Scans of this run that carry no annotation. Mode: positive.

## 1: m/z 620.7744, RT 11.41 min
m/e  relative abundance
344.179  10000
345.165  1693
326.184  1036
602.472  728
300.123  701
327.147  430
282.122  311

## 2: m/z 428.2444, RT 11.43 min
m/e  relative abundance
410.067  10000
168.041  5132
194.036  3293
261.064  2283
392.098  2218
382.083  2098
411.080  1539
409.119  1320
161.057  1142
356.032  714
196.038  657
408.141  615
383.073  569
189.055  534
393.098  517
314.130  462
169.013  459
338.058  423

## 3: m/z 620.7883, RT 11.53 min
m/e  relative abundance
499.258  10000
344.132  3767
500.209  2076
602.401  1115
539.158  1052
345.147  928
501.241  903
603.389  634
600.296  625
601.300  600
326.205  580
515.227  376
587.213  306
619.215  300

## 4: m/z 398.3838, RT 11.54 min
m/e  relative abundance
380.063  10000
199.985  2944
381.076  2284
370.159  1582
168.041  1378
213.048  848
217.107  768
156.031  631
225.052  517
357.093  455
371.087  445
355.127  373
200.996  335
286.067  331
356.069  303

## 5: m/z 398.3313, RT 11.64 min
m/e  relative abundance
380.075  10000
381.099  2465
370.111  2096
199.955  2037
213.985  1190
168.070  1086
217.068  811
371.123  607
213.089  504
378.126  504
225.050  441
201.056  415
182.032  394
286.079  388
156.027  384
270.064  384
231.047  383
312.113  378

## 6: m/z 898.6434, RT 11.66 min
m/e  relative abundance
827.425  10000
828.420  3860
855.463  3115
880.433  2998
825.470  1509
881.433  1367
856.471  1316
683.241  1141
854.529  1118
826.476  972
665.241  966
878.469  891
809.432  769
484.128  762
879.465  712
837.489  630
755.358  630
483.057  567

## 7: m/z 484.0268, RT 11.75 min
m/e  relative abundance
382.988  10000
452.044  7949
383.978  2747
356.081  2568
453.056  1672
355.068  807
357.087  471

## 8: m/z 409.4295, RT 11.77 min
m/e  relative abundance
269.049  10000
211.063  7134
391.119  2319
270.039  1956
251.061  1089
225.052  1018
267.082  1014
212.061  901
284.995  829
199.082  811
392.141  764
245.025  596
321.079  524
265.068  468
253.047  443
175.049  426
209.117  407
241.055  390

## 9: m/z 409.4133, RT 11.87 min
m/e  relative abundance
269.061  10000
211.063  6748
391.126  2571
212.062  1472
270.055  1243
285.026  1215
267.062  1119
392.163  1111
251.043  987
265.014  939
199.000  813
225.038  676
253.035  627
215.046  594
254.046  560
321.070  505
213.087  492
173.024  470

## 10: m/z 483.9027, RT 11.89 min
m/e  relative abundance
355.073  10000
382.996  5068
452.058  4763
356.055  2678
453.025  833
384.022  828
423.091  770
450.055  326
357.100  325

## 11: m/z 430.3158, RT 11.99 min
m/e  relative abundance
412.090  10000
413.109  3284
394.118  1179
214.025  541
395.125  386

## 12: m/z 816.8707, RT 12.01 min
m/e  relative abundance
798.433  10000
486.057  5884
799.402  3442
796.455  2861
483.097  1774
795.503  1768
411.999  1471
468.061  1414
415.006  1349
487.096  1238
414.030  1186
670.349  1165
797.526  1133
410.016  1129
407.888  1002
412.943  941
484.125  831
780.466  815

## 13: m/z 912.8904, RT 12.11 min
m/e  relative abundance
841.454  10000
842.437  4907
869.493  3674
894.453  3108
895.475  2271
870.474  1763
483.084  1356
484.071  1311
823.456  1276
679.246  1233
744.375  1158
697.306  1133
868.488  1091
824.485  952
501.039  914
851.499  820
867.484  638
839.489  611

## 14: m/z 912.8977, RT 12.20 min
m/e  relative abundance
841.469  10000
842.419  4956
869.490  3608
894.473  3083
870.475  2091
895.537  1621
868.477  1399
679.300  1354
501.084  1276
483.080  1100
697.302  1080
839.490  833
823.457  810
824.439  807
484.085  797
851.489  765
744.392  696
596.153  668

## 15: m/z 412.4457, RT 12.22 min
m/e  relative abundance
394.110  10000
214.006  3530
395.073  2837
355.067  1663
384.171  1359
182.083  1249
371.130  1026
213.118  736
324.019  635
170.073  606
225.072  604
215.025  527
217.099  446
196.042  343
243.030  331
385.209  322

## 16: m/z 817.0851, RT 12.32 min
m/e  relative abundance
798.441  10000
486.082  5220
799.427  2698
796.514  2563
795.493  2146
412.003  1798
487.058  1382
797.469  1321
483.072  1284
413.993  1182
468.048  1158
414.999  1025
670.284  1014
668.448  778
744.376  762
484.065  760
413.000  753
742.429  700

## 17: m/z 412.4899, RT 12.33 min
m/e  relative abundance
394.103  10000
213.994  2871
395.084  2435
384.138  1703
355.064  1223
182.031  1139
392.111  936
213.091  662
170.071  530
393.203  513
382.153  482
324.039  456
385.121  402
243.109  401
225.043  379
217.088  365
196.051  360
285.048  352

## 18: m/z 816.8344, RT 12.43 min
m/e  relative abundance
798.447  10000
486.059  6646
796.453  3198
799.420  3103
414.982  1757
797.499  1650
467.999  1643
414.014  1467
668.302  1219
411.986  1203
742.436  1165
487.065  1135
483.985  1083
578.143  996
416.000  992
412.944  908
780.515  854
483.055  832

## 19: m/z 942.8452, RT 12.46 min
m/e  relative abundance
839.453  10000
910.471  5430
840.440  4954
871.476  3364
867.486  2656
892.447  2522
911.493  2378
893.474  2263
838.445  2257
924.489  1906
868.456  1383
925.481  1268
837.532  981
881.446  898
909.591  855
872.483  834
866.501  824
853.425  707

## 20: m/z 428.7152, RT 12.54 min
m/e  relative abundance
410.088  10000
412.110  7222
168.050  6860
194.011  5581
411.112  2971
261.049  2537
392.084  2407
382.096  1855
161.007  1385
356.140  1194
383.127  881
189.112  838
394.151  829
393.124  804
195.991  641
194.998  608
138.043  542
314.031  504

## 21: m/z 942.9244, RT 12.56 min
m/e  relative abundance
839.419  10000
910.475  5850
840.412  5259
871.481  3706
911.467  3247
892.453  2490
867.514  1995
872.474  1744
868.508  1688
838.495  1593
924.459  1541
925.454  1483
893.446  1249
696.264  901
837.480  852
866.462  849
484.066  750
809.422  718

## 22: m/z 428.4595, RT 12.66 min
m/e  relative abundance
410.068  10000
168.031  6548
194.024  5020
392.073  2976
382.066  2874
261.051  2578
411.086  2346
161.117  1445
196.012  908
356.029  876
383.117  824
169.040  765
393.132  735
189.042  605
194.970  580
314.043  562
379.125  558
211.987  387

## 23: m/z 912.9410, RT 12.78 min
m/e  relative abundance
841.473  10000
842.456  4609
869.494  4119
894.465  2998
870.472  1843
697.292  1610
895.432  1411
501.138  1133
868.548  1098
679.280  1028
483.110  951
823.437  948
744.362  778
680.315  726
698.278  710
484.089  678
824.407  657
840.587  651

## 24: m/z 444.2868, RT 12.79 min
m/e  relative abundance
360.033  10000
261.048  2356
361.022  1897
316.102  1541
161.076  1229
342.062  1080
329.000  775
233.075  566
310.936  537
261.996  465
184.016  463
259.047  391
189.035  351
210.084  348
410.042  343
288.026  322
314.049  321
343.003  308

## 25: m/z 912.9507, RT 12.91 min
m/e  relative abundance
841.456  10000
842.444  5747
869.486  4253
894.454  2866
870.460  2404
895.520  1626
868.463  1556
483.073  1105
697.250  1077
698.263  1001
679.263  997
501.012  934
839.458  902
824.478  878
823.488  870
744.389  834
484.060  759
852.478  646

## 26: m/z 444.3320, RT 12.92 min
m/e  relative abundance
360.038  10000
261.031  2389
361.026  1947
316.090  1169
161.048  1025
342.033  880
426.058  625
396.060  468
310.992  461
314.078  445
259.079  395
329.015  389
184.084  356
285.026  356
397.073  355
343.052  314
318.035  312
317.091  310

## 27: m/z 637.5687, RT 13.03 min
m/e  relative abundance
603.214  10000
329.021  4897
573.248  2976
604.232  2607
299.099  1757
343.010  1497
291.045  1022
601.349  977
602.228  962
574.198  950
330.052  910
635.243  735
307.073  677
501.089  640
618.309  488
249.089  474
617.401  446
605.143  351

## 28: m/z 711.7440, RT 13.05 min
m/e  relative abundance
693.395  10000
583.250  8530
623.298  8403
694.398  6240
343.000  4331
299.055  4302
311.167  3965
692.464  3359
391.128  3013
409.166  2632
624.313  2329
691.370  2310
527.186  2168
584.299  2135
398.042  2075
298.114  1892
542.226  1587
393.204  1545

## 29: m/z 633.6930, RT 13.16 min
m/e  relative abundance
601.212  10000
613.363  5420
602.225  4250
614.273  2072
444.100  2025
615.367  1584
397.013  1429
603.233  1293
616.381  915
499.148  793
595.322  765
612.322  575
631.322  525
587.263  506
599.300  476
360.119  409
335.177  401
475.265  364

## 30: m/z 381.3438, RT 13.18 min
m/e  relative abundance
294.050  10000
295.010  7163
298.022  5513
295.214  4897
223.928  3608
361.123  3127
253.154  3096
309.170  3076
299.053  3013
225.053  2998
312.087  2988
213.092  2455
245.055  2439
325.021  2428
337.115  2404
133.115  2361
252.081  2302
363.113  2269

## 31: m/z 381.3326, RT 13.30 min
m/e  relative abundance
363.145  10000
353.241  4209
232.907  3210
265.053  3062
361.209  2610
282.072  2476
294.114  2457
361.003  2449
185.928  2334
340.193  2288
267.022  2275
295.124  2170
281.143  2097
168.991  2065
252.053  2013
316.932  1936
254.980  1923
187.897  1920

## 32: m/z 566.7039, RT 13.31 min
m/e  relative abundance
546.425  10000
387.029  9233
547.363  5459
296.219  4744
341.168  4250
388.097  3699
311.134  3560
549.296  2649
269.901  2446
297.162  2368
284.151  2275
290.106  1974
308.137  1948
386.090  1880
548.279  1774
299.070  1741
359.015  1626
310.098  1561

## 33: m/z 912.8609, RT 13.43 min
m/e  relative abundance
841.472  10000
842.429  4587
869.495  4451
894.462  2627
870.466  1948
895.421  1703
697.326  1389
483.079  1313
868.493  1217
501.133  1165
484.047  955
823.370  863
679.281  799
698.288  765
839.435  708
851.467  548
609.283  548
852.453  495

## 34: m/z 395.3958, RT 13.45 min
m/e  relative abundance
311.048  10000
377.127  9482
293.074  4482
269.070  3701
378.172  3174
251.073  2340
307.104  2124
271.118  1571
253.088  1554
312.062  1554
325.136  1348
375.113  1064
294.080  1015
326.077  853
283.073  817
376.154  811
321.150  726
241.040  695

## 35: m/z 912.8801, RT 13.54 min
m/e  relative abundance
841.464  10000
842.436  4475
869.507  3320
894.436  2212
870.481  1943
697.291  1364
895.481  1265
868.558  1094
501.077  986
484.074  922
483.061  922
823.428  867
679.230  814
839.546  727
840.446  720
744.370  706
596.187  586
851.498  569

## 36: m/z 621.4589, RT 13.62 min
m/e  relative abundance
343.010  10000
299.069  5830
344.002  1444
317.004  650
300.082  638

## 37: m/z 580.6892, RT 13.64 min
m/e  relative abundance
296.238  10000
561.299  1831
297.219  1776
563.286  1186
256.987  1124
562.324  1111
563.533  956
255.991  826
448.106  685
228.963  678
548.246  534
560.307  410
564.434  408
257.914  334
185.936  300

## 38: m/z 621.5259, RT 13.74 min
m/e  relative abundance
343.010  10000
299.062  5288
602.371  2075
603.391  1217
343.983  1172
619.340  771
300.061  691
325.069  576
601.426  563
317.044  527

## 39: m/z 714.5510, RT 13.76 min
m/e  relative abundance
382.005  10000
425.963  9795
325.013  7300
695.422  2839
694.453  2004
480.999  1838
466.052  1725
696.366  1608
708.404  1486
697.450  1288
596.144  1281
341.052  1263
482.072  1183
669.420  1156
668.313  1035
610.261  1000
437.065  994
599.409  994

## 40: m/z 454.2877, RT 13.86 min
m/e  relative abundance
324.196  10000
396.227  7310
325.179  2325
350.275  1750
397.237  1573
382.203  1368
351.249  536
312.210  511
436.163  414
322.212  380
323.229  337
383.228  303

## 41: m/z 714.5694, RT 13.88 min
m/e  relative abundance
382.010  10000
325.035  6992
425.974  5669
382.999  1301
426.990  715
694.418  662
326.016  662
466.054  660
696.305  539
695.273  503
582.150  453
338.049  434
695.465  428
596.060  426
364.076  414
397.963  412
425.074  370
368.976  332

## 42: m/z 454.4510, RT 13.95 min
m/e  relative abundance
324.168  10000
396.235  5137
382.243  1897
350.254  1462
325.204  1381
375.134  925
397.253  887
435.130  747
393.076  731
312.277  661
434.901  436
239.023  368
437.098  317

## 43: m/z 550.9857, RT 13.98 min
m/e  relative abundance
298.257  10000
228.906  4563
256.982  4333
255.971  3306
299.255  1808
296.191  1770
185.971  1445
530.292  1212
246.996  1149
480.197  1088
240.966  1072
215.082  964
212.957  961
254.994  898
531.139  886
533.171  863
418.977  843
535.280  776

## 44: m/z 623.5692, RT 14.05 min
m/e  relative abundance
343.023  10000
299.057  6152
344.032  1532
300.053  702

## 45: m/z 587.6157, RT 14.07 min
m/e  relative abundance
570.311  10000
569.314  8887
567.273  8384
568.273  6440
555.304  4153
443.215  4050
445.158  3948
541.190  3606
546.070  3525
328.998  2888
416.096  2737
552.297  2460
463.050  2455
549.238  2438
448.221  2389
473.152  2249
282.962  2208
311.982  2118

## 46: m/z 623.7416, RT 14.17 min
m/e  relative abundance
343.026  10000
299.055  5786
344.003  1678
300.079  1101

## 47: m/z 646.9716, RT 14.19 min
m/e  relative abundance
291.096  10000
319.031  9133
320.981  8723
303.124  7178
335.102  7011
376.082  6447
627.301  6275
513.241  5716
628.338  5460
629.489  5443
418.962  5297
375.045  4783
463.160  4706
520.223  4611
333.073  4418
377.009  4014
260.999  3788
531.163  3746

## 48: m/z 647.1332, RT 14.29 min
m/e  relative abundance
645.443  10000
375.066  4846
319.108  3508
291.106  2991
459.131  2888
333.073  2620
628.382  2084
627.325  2069
376.036  2025
629.293  1936
377.105  1506
349.073  1442
347.019  1343
369.043  1186
601.302  1168
391.003  1110
389.003  1098
441.069  1066

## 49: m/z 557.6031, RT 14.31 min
m/e  relative abundance
431.043  10000
371.015  9702
539.250  4807
537.339  3713
538.248  2859
432.069  2666
555.275  2286
298.097  2032
343.039  1949
540.239  1938
538.850  1909
495.136  1895
502.049  1864
471.194  1757
516.154  1700
325.084  1670
369.930  1664
441.875  1646

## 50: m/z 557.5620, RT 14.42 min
m/e  relative abundance
371.009  10000
540.276  6206
538.334  6177
516.069  4937
343.030  4917
539.077  4888
539.307  3062
525.327  2932
298.991  2825
382.172  2749
512.327  2686
432.032  2391
398.948  2336
430.977  2334
295.052  2330
176.932  2257
428.928  2241
372.071  2240

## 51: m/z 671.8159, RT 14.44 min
m/e  relative abundance
319.079  10000
375.133  8228
654.326  2661
557.292  1848
376.072  1354
320.169  1302
445.025  929
427.003  837
625.333  811
425.968  756
655.281  617
651.445  616
669.287  554
335.092  539
334.005  528
333.045  519
377.172  466
381.984  462

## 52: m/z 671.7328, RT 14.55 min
m/e  relative abundance
319.088  10000
375.077  9531
654.362  6030
376.073  2157
382.016  1909
320.009  1865
335.050  1567
333.065  1505
425.969  1481
610.131  1410
653.387  1179
655.216  1133
557.207  1115
426.912  1104
459.194  983
582.178  952
324.942  938
475.216  901

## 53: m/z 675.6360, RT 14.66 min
m/e  relative abundance
654.342  10000
541.228  5146
389.028  4363
655.332  4231
419.027  2651
653.425  2578
657.370  1763
520.230  1718
671.477  1675
375.107  1600
519.254  1471
502.219  1459
656.328  1353
542.236  1322
563.296  1048
501.252  977
319.095  930
521.205  853

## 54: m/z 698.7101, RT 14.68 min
m/e  relative abundance
501.257  10000
519.227  6011
385.156  4390
653.332  3228
502.218  2472
520.204  1547
386.150  822
654.298  704
515.259  629
517.329  553
533.143  539
367.191  493

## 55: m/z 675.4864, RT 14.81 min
m/e  relative abundance
639.337  10000
337.099  6289
640.375  4014
375.129  2471
319.114  2279
377.136  1560
336.052  1403
338.137  1245
335.111  925
321.096  775
655.442  723
376.034  703
658.494  688
545.195  612
654.462  568
391.066  536
350.099  508
320.092  456

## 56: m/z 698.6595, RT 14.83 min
m/e  relative abundance
501.214  10000
450.050  7471
653.372  6978
519.186  4897
680.534  3955
367.093  3943
385.012  3921
679.492  3713
654.329  3127
396.119  2288
633.463  2134
519.364  2080
502.279  2052
636.195  1857
615.421  1833
451.052  1826
634.438  1689
271.129  1495

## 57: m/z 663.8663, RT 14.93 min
m/e  relative abundance
607.315  10000
551.246  8574
495.195  3420
552.253  2935
608.314  2664
496.154  1683

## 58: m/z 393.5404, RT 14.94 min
m/e  relative abundance
268.055  10000
269.066  3906
267.066  2133
199.019  961
335.056  890
251.072  841
375.131  687
211.055  640
309.061  626
270.092  429
227.096  378
291.055  369
241.108  346
323.065  321

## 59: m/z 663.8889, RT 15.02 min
m/e  relative abundance
551.229  10000
607.349  9707
495.178  3486
552.245  3323
608.279  2676
496.147  1632

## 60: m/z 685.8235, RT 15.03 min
m/e  relative abundance
629.178  10000
668.308  8691
405.084  7715
665.492  7559
641.178  6836
683.402  6084
428.887  6064
665.209  4448
573.053  4199
619.303  4148
420.928  3364
377.055  3259
620.208  3154
630.147  3086
647.459  2446
649.365  2343
584.303  2306
664.335  2163

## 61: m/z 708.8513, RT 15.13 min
m/e  relative abundance
663.419  10000
607.360  4324
664.355  4102
608.342  2231
551.278  596
552.274  567

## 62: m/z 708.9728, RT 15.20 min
m/e  relative abundance
663.404  10000
607.350  3931
664.357  3738
608.343  1835
551.278  527
552.249  406

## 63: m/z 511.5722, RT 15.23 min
m/e  relative abundance
325.014  10000
327.060  3372
326.004  2291
495.057  1440
283.011  1123
396.215  737
492.970  699
440.039  695
350.254  687
438.227  667
493.218  620
477.138  554
296.213  536
368.389  503
284.131  494
299.081  489
478.147  446
494.138  444

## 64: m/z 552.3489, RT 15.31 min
m/e  relative abundance
256.961  10000
255.973  8218
228.961  8198
257.961  2832
535.334  2139
185.965  1763
240.919  1636
241.952  1504
495.164  1434
532.391  1364
533.220  1262
493.183  1226
229.951  1197
480.313  1150
205.023  1064
246.957  970
297.930  892
254.987  864

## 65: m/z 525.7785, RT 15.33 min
m/e  relative abundance
327.033  10000
324.998  8726
299.040  6035
509.126  3123
325.986  1642
342.941  1436
484.968  1136
283.104  1058
269.042  1026
300.031  1017
344.023  1017
505.476  854
270.075  820
495.368  785
177.032  643
508.392  641
508.091  630
505.987  587

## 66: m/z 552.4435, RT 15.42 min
m/e  relative abundance
256.952  10000
228.954  9805
255.975  8843
313.013  3489
212.945  2355
257.942  1937
185.982  1805
240.898  1764
532.464  1605
298.976  1527
229.954  1315
480.235  1183
214.997  1111
216.975  1043
535.239  956
213.924  913
204.969  861
494.232  844

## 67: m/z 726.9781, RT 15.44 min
m/e  relative abundance
708.424  10000
492.090  5083
709.417  4026
450.073  3938
436.025  1531
493.177  1393
394.042  1174
311.060  1171
710.424  1090
451.067  956
626.357  681
437.044  644
409.078  515
510.090  471
438.083  452
474.173  406
656.401  381
419.025  333

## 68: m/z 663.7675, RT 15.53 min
m/e  relative abundance
607.317  10000
551.263  8979
552.205  2976
495.169  2964
608.257  2527
496.171  1467

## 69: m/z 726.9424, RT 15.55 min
m/e  relative abundance
708.404  10000
492.089  5249
709.430  4392
450.128  3645
436.014  2847
545.348  1320
451.031  1228
663.436  1036
438.092  1002
445.044  989
493.063  961
283.114  935
707.523  917
436.981  878
712.366  870
406.962  829
423.023  811
710.368  764

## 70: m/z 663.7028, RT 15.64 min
m/e  relative abundance
607.324  10000
551.217  9121
495.131  3469
608.292  3279
552.236  2932
496.128  1345
549.285  1107
335.998  682
336.975  325

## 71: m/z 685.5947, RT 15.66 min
m/e  relative abundance
668.356  10000
666.447  3647
641.321  2698
665.414  2325
547.117  1682
651.367  1498
412.025  1405
343.938  1403
644.333  1368
683.420  1351
423.928  1263
469.109  1211
382.971  1129
637.525  1127
215.147  1118
461.210  1071
299.039  1054
415.102  1042

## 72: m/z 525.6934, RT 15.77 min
m/e  relative abundance
327.037  10000
325.040  5625
326.057  2284
484.893  1989
270.271  1691
509.274  1619
283.027  998
414.988  826
478.185  825
299.056  817
494.991  810
271.129  781
310.990  737
468.665  672
238.970  607
453.138  566
507.176  550
452.272  529

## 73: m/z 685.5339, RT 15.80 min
m/e  relative abundance
668.340  10000
668.506  5034
448.178  3940
436.147  3340
640.371  3218
430.955  3101
667.904  3062
427.033  3047
667.274  3040
342.881  2881
316.866  2788
641.263  2695
428.911  2656
428.160  2573
669.471  2546
229.995  2479
640.031  2396
683.275  2363

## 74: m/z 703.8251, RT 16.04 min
m/e  relative abundance
569.250  10000
418.987  8335
684.447  5190
420.042  2100
570.350  1709
679.803  1010
262.989  1005
570.143  897
701.443  723
683.512  707
541.241  705
683.236  698
284.962  656
435.092  410
657.428  404
640.897  357
685.241  354

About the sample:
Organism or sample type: Fungi
MS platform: amaZon X
Preparation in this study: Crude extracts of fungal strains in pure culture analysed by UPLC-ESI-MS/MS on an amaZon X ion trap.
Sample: method: UPLC-ESI-MS/MS, amaZon X; setting: root endosphere isolate; material: crude extract of pure fungal culture
Project: Metabolomics-based chemotaxonomy of root endophytic fungi - UPLC-ESI-MS/MS dataset
